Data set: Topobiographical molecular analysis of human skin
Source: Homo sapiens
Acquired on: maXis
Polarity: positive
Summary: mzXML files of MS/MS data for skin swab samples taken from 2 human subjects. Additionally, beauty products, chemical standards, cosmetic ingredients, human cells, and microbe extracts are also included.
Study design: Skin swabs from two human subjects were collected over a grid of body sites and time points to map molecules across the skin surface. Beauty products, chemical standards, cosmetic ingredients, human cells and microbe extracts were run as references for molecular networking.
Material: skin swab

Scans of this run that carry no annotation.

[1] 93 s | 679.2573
249.1406 5
324.8328 5
327.9649 5
334.2087 5
335.1798 4
337.1017 55
338.1078 20
365.1342 100
366.1390 30
366.1779 5
367.1324 10
381.1150 4
415.9623 6
441.1145 4
453.9463 5
482.9802 5
509.0760 7
527.1635 5
554.0744 4
602.5292 6
623.4533 6
656.5352 4

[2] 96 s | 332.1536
105.0321 16
106.0325 4
123.0570 4
124.0470 4
135.0072 4
140.9975 4
149.0580 100
150.0601 12
151.0797 5
152.0440 4
169.0469 4
177.0546 7
188.1025 4
193.0674 4
199.1843 5
217.0749 5
217.1189 4
223.0827 4
225.0399 4
239.2399 5
255.0640 5
255.9205 4
289.9887 5
292.9689 4
306.8850 4
313.3058 4
317.2064 4

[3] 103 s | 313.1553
97.0682 4
105.0316 20
106.0330 14
123.0411 5
149.0591 100
150.0586 8
151.0386 6
154.0289 4
167.1344 5
170.0618 5
177.0893 14
181.0745 5
197.0632 6
204.1846 4
209.1144 4
217.0575 5
241.0670 5
251.1248 5
256.0924 5
272.2736 5
273.0582 5
311.1349 4
313.1598 22

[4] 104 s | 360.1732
102.8619 3
105.0322 29
163.0747 100
164.0772 12
177.0877 7
181.0451 7
185.0178 3
192.0165 3
198.0636 3
202.0765 3
205.1289 4
215.0645 3
231.0848 4
241.0732 4
244.8663 3
250.0831 3
261.0733 4
264.0790 3
271.1823 3
283.0933 4
288.1028 3
288.8964 3
304.0637 3
325.0194 4
333.6567 4
338.9433 4
343.1522 20
344.1559 5

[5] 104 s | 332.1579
105.0320 31
106.0336 5
109.0996 6
125.0932 5
149.0593 100
150.0609 14
151.0655 7
152.0662 4
163.0245 4
164.0873 5
177.0906 6
179.1455 4
188.1271 6
189.0663 5
193.0565 5
199.1816 4
201.1196 4
201.1506 5
215.1373 5
228.0664 4
235.0091 4
257.0605 5
289.1262 5
294.0692 6
295.1459 4
315.0574 4
322.1155 6
330.1289 4

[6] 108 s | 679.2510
127.0387 3
149.0559 2
231.1302 2
239.1078 2
243.0901 4
287.0577 3
295.0588 2
315.1669 2
331.0616 2
337.1039 56
338.1038 11
343.1693 2
343.9985 2
365.1343 100
366.1382 19
366.9738 2
367.1456 2
375.0769 3
383.1674 3
409.1222 2
421.3282 2
423.1625 2
464.1013 2
519.1742 3
580.5248 2
580.5583 3
636.6131 2
677.2961 2

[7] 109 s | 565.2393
149.0656 7
223.0533 7
225.1068 7
239.0956 7
267.1508 7
272.0900 8
297.0909 8
309.2338 8
338.1086 11
353.0398 6
365.1341 100
366.1355 24
367.1338 10
368.1707 7
369.0104 8
385.1353 6
393.0019 6
402.0714 8
414.0390 7
418.0740 8
428.1825 8
444.8434 7
489.4821 8
508.0633 7
510.0729 7
523.3276 7
535.7715 7
546.5197 7

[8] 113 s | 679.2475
113.0682 2
212.0835 3
213.0807 3
243.8936 3
251.0493 4
266.1055 3
274.7660 2
284.1414 2
332.1659 2
337.1030 69
338.1064 26
338.2044 2
362.1377 2
365.1345 100
366.1382 33
367.1476 4
368.1401 3
389.0704 3
405.0027 3
409.0579 3
432.2740 3
453.2101 3
475.1264 3
499.1224 3
532.6468 3
533.2388 3
557.2712 3
666.2043 3

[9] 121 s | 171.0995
93.0751 1
99.0448 1
107.0877 2
109.0261 3
109.0617 2
109.0995 2
111.0058 6
112.0095 1
112.0457 1
121.0517 2
125.0583 2
126.0277 5
130.9678 2
133.0648 2
138.0485 2
141.0540 18
142.0561 5
143.9832 2
144.0572 1
145.0491 1
147.0289 1
150.0139 1
151.0380 2
151.0735 2
155.0710 1
169.0485 17
169.0850 1
171.0985 100

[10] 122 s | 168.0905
98.0402 9
107.0824 8
109.0259 35
109.0669 8
111.0059 37
111.0423 23
111.0808 8
112.0095 8
112.9880 8
117.0908 30
123.0799 14
124.0449 9
125.0634 8
125.9677 8
126.0306 50
127.0724 9
129.0242 11
130.9996 8
131.1077 36
139.0748 15
141.0530 39
141.0857 8
142.0585 15
145.0444 8
147.0867 10
149.0934 16
149.1162 100
168.0883 42

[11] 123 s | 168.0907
109.0263 14
111.0058 34
112.0100 15
117.0887 22
118.0930 7
122.0754 8
125.0581 17
126.0288 23
127.0405 7
131.1038 17
132.0621 8
139.0029 7
139.0732 9
140.0761 7
141.0536 24
149.1164 100
150.0455 8
150.1182 13
151.0377 10
151.0764 12
152.0760 8
153.0854 7
154.0240 7
159.0410 8
162.0108 8
164.0364 8
166.0926 7
168.0890 65

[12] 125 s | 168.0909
96.9984 9
97.0271 7
98.0363 7
107.0844 21
109.0277 19
109.0687 8
111.0072 35
112.0495 8
113.0577 8
117.0931 19
121.0999 7
124.0584 7
125.0580 14
126.0614 10
127.0359 13
129.0229 7
131.1049 35
132.1102 9
135.0513 10
139.0428 7
141.0523 17
142.0579 7
149.0414 7
149.1161 92
150.1187 10
151.0668 9
153.0879 7
168.0887 100

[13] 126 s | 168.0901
96.9977 7
103.0375 8
106.0398 6
109.0146 7
109.0640 7
111.0058 14
112.0435 7
117.0881 23
121.0495 6
123.0439 6
123.0814 7
123.1167 8
125.0477 13
125.9825 7
131.1049 22
132.0645 6
133.0625 6
141.0520 12
141.0869 17
144.0977 8
145.9653 7
146.0445 7
149.1155 100
150.1196 18
151.0363 7
151.0762 6
166.0936 9
168.0895 96

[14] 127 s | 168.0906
94.0347 8
103.0537 7
111.0061 8
111.0416 7
112.0453 7
117.0927 14
118.0909 8
121.0587 7
122.0667 7
123.0373 8
124.0450 8
125.0612 7
131.1069 27
132.0553 7
139.0686 7
140.0809 7
141.0528 11
148.0673 8
149.1160 100
150.0382 8
150.1181 8
151.0723 19
151.1088 12
153.0904 12
155.9770 8
161.0456 8
166.0491 8
168.0894 56

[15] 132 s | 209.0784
95.0494 7
99.0431 10
107.0473 7
107.0844 7
112.0831 8
123.0791 12
127.0589 7
149.0591 35
155.0992 7
161.0985 13
161.1313 7
161.9803 9
169.1213 12
170.0567 8
170.1293 7
173.0147 7
175.0453 7
178.0600 14
181.0821 17
189.0965 8
192.1019 10
193.0856 8
193.1156 12
194.0540 14
198.0693 7
207.0612 11
207.1013 13
209.0767 100

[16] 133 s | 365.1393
105.0304 2
106.0500 1
123.0431 2
125.0211 2
131.0929 2
137.0549 3
143.1161 2
149.1190 2
151.0407 2
152.1422 2
167.0692 14
168.0658 2
169.0729 2
184.0725 2
185.1171 2
197.0509 2
198.0693 2
199.1143 2
243.0702 2
243.1009 3
274.0711 2
284.2888 2
291.0700 2
333.1348 2
335.1037 2
345.1336 2
349.1766 2
365.1346 100

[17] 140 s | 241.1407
105.0313 4
123.0813 6
127.0970 4
129.0522 4
132.1008 17
135.0420 5
135.0766 7
137.0952 12
144.1072 4
151.1115 4
155.0744 4
163.1148 6
167.0702 4
177.0627 5
179.1049 6
181.0505 4
184.0213 4
187.1152 5
197.1268 31
198.1311 5
207.1013 6
223.0918 5
225.0770 5
225.1234 6
229.0837 6
239.0853 4
239.1245 6
241.1397 100

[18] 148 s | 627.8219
110.0732 9
201.1169 8
221.0727 10
229.1139 9
253.0971 11
282.1404 8
283.1490 67
284.1534 27
295.1546 8
313.1524 9
334.1619 9
339.1371 9
352.1594 12
365.1346 38
366.1352 18
366.1994 9
369.1860 10
385.1744 9
390.7311 8
411.7185 8
447.2536 12
480.2165 8
518.2888 8
530.2866 10
557.2817 8
561.8097 8
579.2911 8
627.8186 100

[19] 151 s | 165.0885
104.0713 10
105.0327 100
106.0359 16
109.0554 23
110.0612 9
116.9829 10
117.0686 10
121.0976 10
123.0394 10
123.0795 7
125.0588 8
130.0410 10
135.0397 11
136.9641 9
137.0618 11
139.9819 9
141.0472 10
141.9790 8
142.0359 11
142.9805 11
146.0589 19
147.0413 27
147.1156 9
149.9626 9
150.0673 10
163.0723 31
165.0878 23

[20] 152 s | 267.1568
91.0492 9
92.0670 7
102.0449 7
107.0453 12
112.0473 7
122.0600 8
123.1100 15
125.0922 9
126.0971 9
128.0423 9
133.0349 8
136.0512 7
145.0203 7
145.1032 11
165.0922 8
172.0927 7
183.0140 9
189.1128 9
203.1094 7
205.0867 8
224.0103 9
229.1245 15
237.0967 8
250.0751 9
251.1100 10
265.1015 15
265.1400 11
267.1541 100

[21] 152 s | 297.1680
105.0297 11
115.0522 11
117.0560 9
121.0648 8
126.9849 7
129.0680 7
131.0470 11
165.0692 9
173.0950 9
175.0420 8
177.0901 47
190.0956 7
200.1086 7
203.0691 22
203.1075 9
204.0670 7
215.1082 7
227.1007 8
245.1134 23
246.1160 12
257.0797 7
257.2436 12
266.0989 9
279.1088 9
279.1565 7
295.1217 15
295.1486 18
297.1657 100

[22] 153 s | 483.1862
122.0347 17
132.0781 10
137.0575 100
168.0946 11
179.0896 13
181.0441 13
194.0772 10
195.0728 15
195.1367 10
203.0811 14
210.0674 20
227.0737 16
239.0664 12
281.1283 13
283.1523 15
285.1061 13
295.1059 13
297.1133 14
297.1628 12
298.1144 15
315.1230 64
316.1247 37
339.1220 12
340.1193 11
351.6738 11
366.1325 11
463.1836 13
483.1840 84

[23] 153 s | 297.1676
99.0408 8
105.0313 32
116.0687 8
123.0482 7
129.0645 7
131.0473 19
161.0581 9
173.1010 7
177.0905 23
178.0936 12
187.0679 11
191.0743 8
200.0890 8
201.1281 7
203.0687 12
209.1148 12
223.0740 11
229.0704 8
237.0884 16
245.0562 7
254.0794 10
261.1826 7
266.0990 8
272.0834 7
279.0988 12
295.1186 11
295.1495 9
297.1646 100

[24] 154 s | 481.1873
110.0674 10
122.0366 13
133.0486 10
137.0590 77
151.0749 10
160.9899 10
169.0844 15
178.0587 10
191.0397 12
194.0676 10
194.0883 14
194.9784 10
210.0630 10
221.0623 13
227.0629 16
249.1515 10
251.1243 12
252.0693 13
279.0137 10
281.1379 10
282.0606 10
295.1954 10
315.1189 100
323.1761 10
327.1205 15
375.1539 10
399.0749 10
471.4455 13

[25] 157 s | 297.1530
105.0335 59
105.0701 24
117.0732 26
133.0637 38
151.1085 27
155.0595 39
161.0934 25
177.0891 100
189.1238 28
197.1130 26
199.0245 25
199.0851 28
207.1757 25
225.0828 27
225.1604 33
227.0947 35
237.0863 45
245.1526 26
249.0623 26
250.0674 27
257.2451 88
259.1750 25
267.0877 29
272.0801 28
280.1440 27
283.0431 25
295.0861 27
295.1546 38

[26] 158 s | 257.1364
78.9997 11
93.0708 11
99.0427 14
111.0788 17
112.0810 15
118.0562 10
121.1042 9
125.9743 8
127.0729 19
135.1159 9
136.1161 9
147.0794 10
154.0610 9
161.0959 13
161.1439 9
163.1097 9
175.1490 8
185.0935 8
191.1403 9
203.1055 13
203.1405 8
206.7781 9
208.1067 9
212.1095 9
223.1038 9
238.0575 10
239.0887 9
257.1329 100

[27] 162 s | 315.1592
105.0328 45
106.0365 6
115.0513 12
117.0668 9
120.0792 21
136.0164 6
149.0588 100
150.0603 14
151.0385 23
177.0896 17
184.0941 7
201.1084 6
211.0729 11
212.9646 6
225.0905 16
227.0378 6
231.0788 8
237.0857 11
251.1123 9
253.1224 7
257.0724 8
273.0441 8
279.1339 14
280.1410 8
283.1512 8
291.0429 11
295.0817 7
313.1621 9

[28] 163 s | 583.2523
105.0328 7
110.0609 7
113.9770 7
130.0864 7
139.0380 9
163.0728 8
167.0728 8
193.1864 7
198.0665 7
203.0244 7
207.1414 7
238.0822 7
241.0993 9
267.1127 7
267.1543 16
269.1335 7
337.1020 32
338.1116 16
365.1339 100
366.1349 16
367.2073 10
442.1846 8
466.6662 7
522.0048 7
531.9817 8
535.1044 7
580.2083 7
580.6925 9

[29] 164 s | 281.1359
109.0519 8
123.0460 10
125.0944 15
153.0165 8
155.0701 9
164.1255 8
165.0587 10
165.0856 13
173.0827 8
179.1062 8
183.1000 11
197.0437 9
215.1374 9
216.1183 8
219.1039 8
219.1380 9
221.1362 11
223.0948 8
223.1351 11
247.1708 8
249.1031 9
250.1617 9
251.1227 14
251.1564 8
265.1411 21
268.2242 9
279.1201 22
281.1348 100

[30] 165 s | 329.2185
93.0693 5
105.0325 4
116.0579 4
124.0825 4
125.0899 4
147.0794 4
149.0316 4
149.0578 35
155.0694 5
155.1034 6
158.0937 4
165.0667 6
166.0567 4
166.0746 5
175.1154 6
212.0776 4
217.0985 5
221.1421 5
226.1070 4
235.0913 4
236.0923 4
279.0170 4
293.2175 4
294.1826 4
311.2121 6
327.0737 10
327.2113 15
329.2165 100

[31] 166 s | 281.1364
91.0511 8
105.0654 9
107.0488 9
123.0394 14
136.0720 9
137.0944 8
139.0122 13
141.0614 10
145.0514 8
153.0902 10
171.0745 9
181.0638 9
189.1073 14
192.0110 10
207.0640 17
207.1025 10
221.0800 10
225.1110 20
229.1215 12
233.1127 16
237.0953 9
247.1330 9
251.1214 16
264.1759 9
265.1426 21
267.0857 9
279.1256 25
281.1348 100

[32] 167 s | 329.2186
105.0317 30
149.0584 100
149.0971 11
155.1040 12
165.0721 12
165.1266 12
166.0715 14
175.0358 16
189.0703 17
190.0717 18
195.0812 13
207.0747 14
209.1140 21
211.0741 13
218.0738 14
219.0820 14
221.1479 13
225.0856 14
237.0888 56
238.0877 13
241.0868 12
251.1026 13
265.1168 17
293.1139 29
295.1908 12
311.1283 35
327.0850 14
329.2141 36

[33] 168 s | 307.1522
129.0973 5
137.0947 5
150.9820 5
151.0753 6
153.0188 6
166.0925 6
181.0504 10
187.0732 6
201.1183 9
215.0158 6
221.1657 6
226.0711 6
231.1844 7
232.1376 5
234.0834 6
251.1216 13
256.0955 6
265.0710 14
267.0590 6
273.1600 7
275.0098 5
283.0296 5
287.1114 5
289.1336 7
291.1543 6
305.0871 6
305.1346 8
307.1491 100

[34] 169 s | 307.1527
98.9735 5
104.0530 5
115.0556 5
119.0802 6
123.1188 6
151.0410 6
153.0238 5
167.0661 8
181.0519 10
183.1054 6
185.1205 6
193.9692 5
195.0256 5
199.0890 5
201.1081 12
211.0791 11
221.0682 5
241.1164 6
245.8847 5
257.1672 6
259.0598 6
265.0718 5
277.1041 6
289.0653 6
289.1401 14
305.1339 9
305.1844 6
307.1498 100

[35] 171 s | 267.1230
91.0518 3
115.0537 5
116.0593 7
117.0677 3
128.0618 7
129.0694 2
130.0763 3
139.0520 2
141.0695 7
144.0561 7
155.0587 3
159.0783 3
161.0565 3
171.1166 4
187.0739 6
188.0780 3
189.0926 5
217.0851 4
219.0993 5
221.1204 3
231.0983 3
247.1364 3
249.1111 100
250.1137 15
251.1168 5
265.1016 5
265.1398 13
267.1227 3

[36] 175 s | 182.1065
107.0691 13
108.0734 2
129.0213 2
131.0367 2
154.0750 3
163.1318 100
164.1353 8
182.1049 62

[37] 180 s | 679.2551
137.0617 5
163.0777 5
177.1261 6
211.0723 5
221.0858 5
225.0931 6
238.0901 5
293.1221 7
311.1282 10
329.1341 5
330.1424 9
337.1019 33
338.1046 11
339.1079 6
348.1122 8
349.0709 5
349.1060 20
350.1026 5
351.1183 100
351.1735 5
352.1228 31
354.1312 6
365.0717 5
365.1332 66
365.1900 8
366.1350 22
397.2098 6
512.6815 9

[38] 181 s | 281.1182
94.0404 9
97.0250 9
97.0642 11
105.0674 9
109.0954 9
123.0415 9
126.0546 9
129.0556 9
131.0450 10
139.0731 13
141.0870 9
143.0684 9
145.0993 9
176.0693 9
185.0285 9
188.1025 10
197.0687 10
197.1246 11
199.0717 100
205.0605 14
211.0762 48
212.0794 13
225.0922 15
241.0947 15
245.0280 10
250.0673 10
270.0898 9
279.1518 14

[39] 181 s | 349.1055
149.0569 13
149.1286 7
153.1271 7
167.0701 15
185.1138 100
186.1139 14
197.1218 8
200.1395 7
207.1355 8
208.1077 8
211.0914 13
218.0985 8
219.0879 10
233.1262 7
237.0983 7
241.1040 7
247.0738 8
250.0610 8
261.1824 7
274.1104 7
295.0963 8
295.1509 7
310.0892 26
311.0822 10
318.1455 9
320.1273 7
331.0913 8
349.1039 38

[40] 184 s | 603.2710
135.1159 7
137.0641 7
163.0423 7
167.0694 10
179.0714 12
181.0483 10
207.0646 7
209.0437 14
209.0853 12
225.0871 9
227.0597 53
245.0677 50
259.1047 9
263.0796 24
265.1080 9
301.0999 8
302.1496 8
305.1310 9
307.1512 24
309.1665 7
365.1309 15
401.1588 8
408.2460 8
415.1639 100
416.1597 18
419.1722 8
433.1647 9
587.1589 12

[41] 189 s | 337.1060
91.0492 4
107.0884 5
118.0584 4
120.0778 3
125.0966 4
135.0820 4
145.0538 4
163.0676 3
170.0618 4
191.1387 4
207.1413 3
209.0801 4
209.1189 4
221.0770 3
227.1236 4
253.0553 4
262.0636 4
263.1236 3
266.0827 3
283.1512 9
293.1358 3
301.1566 7
317.8124 4
319.1342 4
319.1797 5
335.0989 4
335.1835 10
337.1029 100

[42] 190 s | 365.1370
84.1161 3
99.0764 2
106.0663 2
131.0481 2
135.0789 3
137.0944 2
143.0352 2
149.0874 2
152.0539 2
167.0704 3
171.1083 3
175.1235 2
177.0706 3
177.0917 2
185.1159 2
193.1615 2
195.0811 2
207.0440 2
211.1377 2
218.0281 2
243.0995 4
248.1381 6
249.1361 5
253.1027 2
268.0776 2
333.1339 2
347.2658 2
365.1346 100

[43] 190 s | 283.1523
101.0592 3
105.0295 3
105.0662 3
111.0478 3
112.1231 2
125.0965 5
137.0610 4
143.0851 3
149.0981 3
161.0567 3
165.0679 3
177.1579 2
182.0040 3
187.1113 3
201.0222 3
203.1093 2
203.1377 2
213.1792 2
221.0623 4
223.1263 4
225.0892 2
251.1185 3
253.0854 23
254.0940 3
269.1387 3
281.1338 8
281.1678 4
283.1499 100

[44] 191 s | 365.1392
106.0376 2
120.0889 2
123.1254 3
125.0944 2
130.0438 2
147.0046 3
149.0218 2
155.0422 2
163.0740 2
169.0470 2
191.0699 2
199.1058 3
212.1732 2
235.1340 2
241.1194 2
243.0987 5
248.1373 4
266.0794 3
267.1182 2
271.0875 2
291.1580 2
309.2068 3
313.1102 2
329.1939 2
345.1318 3
363.1745 4
363.2050 4
365.1342 100

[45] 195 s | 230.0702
105.0323 44
106.0361 8
112.0831 2
116.9986 2
117.9288 3
123.0437 3
123.1099 2
133.1036 3
145.1041 2
149.0580 100
150.0611 15
151.0651 3
151.1066 3
160.9853 11
163.0274 3
183.0838 3
193.1251 4
195.1002 3
197.0096 3
197.1497 2
199.0553 2
211.0337 2
211.0950 46
211.1266 2
212.0999 28
213.1107 2
219.0773 2
230.0690 58

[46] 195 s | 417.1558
105.0307 8
133.0348 6
137.1386 5
139.0403 6
149.0601 10
163.1133 5
167.0670 13
179.0097 6
181.0492 10
205.1326 7
206.0867 5
207.0182 5
216.0715 5
220.0701 6
230.0674 5
233.0765 100
234.0820 24
235.0885 8
247.0786 9
277.0677 5
287.1586 5
314.1757 6
335.1108 5
339.1152 6
384.1992 5
387.1424 11
401.2070 7
417.1516 23

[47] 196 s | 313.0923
105.0323 49
105.0668 13
133.0637 11
149.0580 100
151.0388 35
157.1000 10
163.1133 8
175.1077 8
177.0861 11
183.1027 8
191.1038 9
193.1571 8
199.0789 13
203.0894 10
209.1163 12
211.0765 32
219.0789 8
228.1144 9
229.0793 8
238.0912 9
254.1268 8
256.1719 8
261.1845 10
279.1357 68
280.1397 12
295.0771 15
297.1513 15
311.1411 10

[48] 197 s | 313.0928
101.0612 9
105.0321 31
109.0955 13
109.1349 8
119.0845 8
123.0438 9
147.1156 8
149.0577 100
151.0392 18
155.1041 9
167.9863 9
173.1297 8
177.0880 11
179.0656 13
197.1171 8
201.1632 8
209.1113 12
211.1291 8
223.0739 8
228.1415 8
239.0924 8
275.2011 14
279.1332 10
279.1930 10
295.0736 12
295.1871 9
311.1425 11
311.1703 18

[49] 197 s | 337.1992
97.0642 12
105.0299 12
121.0976 12
143.0685 12
149.0243 12
163.0473 12
165.0846 11
175.0341 11
178.0694 11
179.1082 14
195.0938 17
211.0944 11
219.1745 12
223.0977 11
226.1070 12
259.1014 13
264.0952 11
275.1681 12
276.1980 12
285.1475 11
301.1702 19
303.1297 13
305.2088 13
312.0649 12
315.1060 11
335.1814 21
335.2321 17
337.1964 100

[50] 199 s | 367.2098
105.0735 3
167.0682 4
183.0973 4
195.0980 4
205.1033 4
209.0772 4
221.1191 3
233.0948 3
243.0954 3
244.0953 4
251.1237 26
252.1237 4
263.1606 3
267.1582 4
269.1398 3
279.1564 3
291.1550 8
293.1320 5
308.1567 5
309.1649 17
331.1900 3
341.1341 3
349.1607 3
349.1937 4
351.2020 3
365.1338 100
365.1923 31
367.2073 61

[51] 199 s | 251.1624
95.0863 2
108.0865 2
113.0978 2
127.1104 2
135.0789 3
137.0548 2
137.0944 2
149.0269 2
149.0923 2
153.0892 2
155.1387 2
176.0561 3
179.0044 2
189.1245 2
195.0894 2
204.1720 3
208.1210 2
209.0616 2
209.1454 2
211.1377 2
212.0979 2
215.1436 2
218.1279 2
223.0710 2
226.9449 2
249.1016 3
249.1465 4
251.1601 100
